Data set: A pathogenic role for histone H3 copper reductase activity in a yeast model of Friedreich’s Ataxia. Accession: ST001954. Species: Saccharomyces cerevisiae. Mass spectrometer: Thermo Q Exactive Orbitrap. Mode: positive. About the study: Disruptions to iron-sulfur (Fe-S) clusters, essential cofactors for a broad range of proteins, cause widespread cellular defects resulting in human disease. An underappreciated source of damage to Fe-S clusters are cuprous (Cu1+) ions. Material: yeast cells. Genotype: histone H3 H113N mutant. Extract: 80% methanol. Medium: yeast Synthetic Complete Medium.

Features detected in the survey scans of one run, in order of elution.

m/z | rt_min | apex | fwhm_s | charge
156.1020 | 11.45 | 4.8e4 | 41 | -
212.1226 | 11.45 | 4.2e4 | 25 | -
123.0478 | 11.45 | 3.9e4 | 18 | -
308.1534 | 11.45 | 3.7e4 | 28 | -
273.0519 | 11.45 | 3.5e4 | 22 | -
71.0122 | 11.45 | 3.2e4 | 18 | -
346.0467 | 11.45 | 3.1e4 | 15 | -
167.0897 | 11.45 | 2.9e4 | 62 | -
76.0213 | 11.45 | 2.3e4 | 15 | -
104.0711 | 11.50 | 7.4e5 | 21 | -
256.0953 | 11.50 | 7.1e5 | 24 | -
110.0717 | 11.50 | 6.1e5 | 56 | 1
142.0976 | 11.50 | 5.6e5 | 18 | 1
174.0763 | 11.50 | 5.0e5 | 21 | 1
234.0772 | 11.50 | 3.8e5 | 37 | -
306.0754 | 11.50 | 3.7e5 | 18 | -
340.0628 | 11.50 | 2.6e5 | 18 | -
133.0491 | 11.50 | 2.3e5 | 21 | -
367.1647 | 11.50 | 1.7e5 | 31 | 1
124.0527 | 11.50 | 1.6e5 | 21 | -
163.1078 | 11.50 | 1.5e5 | 21 | -
119.0607 | 11.50 | 1.4e5 | 18 | -
150.0763 | 11.50 | 1.2e5 | 18 | -
164.0820 | 11.50 | 9.9e4 | 18 | -
73.0285 | 11.50 | 9.4e4 | 24 | -
115.0393 | 11.50 | 5.3e4 | 21 | -
402.3511 | 11.50 | 5.0e4 | 31 | 3
399.1446 | 11.50 | 4.0e4 | 25 | -
265.1623 | 11.50 | 3.5e4 | 34 | -
168.0656 | 11.50 | 2.1e4 | 34 | -
255.0866 | 11.55 | 7.2e5 | 18 | -
255.1436 | 11.55 | 6.0e5 | 15 | -
424.1021 | 11.55 | 4.0e5 | 12 | -
89.1079 | 11.55 | 2.3e5 | 15 | -
279.1612 | 11.55 | 2.2e5 | 27 | 2
359.0709 | 11.55 | 2.0e5 | 18 | -
281.0942 | 11.55 | 1.9e5 | 21 | -
123.0708 | 11.55 | 1.6e5 | 15 | -
255.2015 | 11.55 | 1.6e5 | 28 | -
285.1076 | 11.55 | 1.2e5 | 12 | -
